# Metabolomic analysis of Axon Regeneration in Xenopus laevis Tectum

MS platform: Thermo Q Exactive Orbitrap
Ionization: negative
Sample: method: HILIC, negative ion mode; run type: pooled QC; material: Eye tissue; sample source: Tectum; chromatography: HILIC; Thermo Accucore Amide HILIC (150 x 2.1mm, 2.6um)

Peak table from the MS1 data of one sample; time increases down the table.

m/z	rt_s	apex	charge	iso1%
113.9252	307	4.1e5	-	-
150.8888	307	3.2e5	-	-
171.8599	307	3.2e5	-	-
213.8796	307	3.0e5	-	-
189.9207	307	3.0e5	-	-
286.0814	307	2.9e5	-	-
117.9276	307	2.7e5	-	-
117.9180	307	2.7e5	-	-
132.8669	307	2.3e5	-	-
123.9011	307	1.9e5	-	-
130.0500	307	1.6e5	-	-
133.9227	307	1.6e5	-	-
156.0560	307	1.5e5	-	-
158.9383	307	1.2e5	-	-
114.9330	307	1.2e5	-	-
131.9147	307	1.0e5	-	-
118.9232	307	1.0e5	-	-
152.8858	307	1.0e5	-	-
250.1119	307	1.0e5	-	-
195.9055	307	9.6e4	-	-
100.9323	307	8.4e4	-	-
104.9527	307	8.1e4	-	-
236.0961	307	7.9e4	-	-
229.8747	307	7.7e4	-	-
160.9176	307	6.9e4	-	-
125.8993	307	6.7e4	-	-
222.0802	307	6.5e4	-	-
196.9011	307	6.3e4	-	-
101.9403	307	5.8e4	-	-
118.8986	307	5.7e4	-	-
315.8336	307	5.3e4	-	-
173.9256	307	4.9e4	-	-
130.9567	308	3.7e5	-	-
136.1065	308	3.5e5	-	-
110.8979	308	3.0e5	-	-
120.9268	308	2.6e5	-	-
102.9557	308	2.5e5	-	-
130.0864	308	7.9e4	-	-
120.9278	308	5.5e4	-	-
118.9297	309	7.2e5	-	-
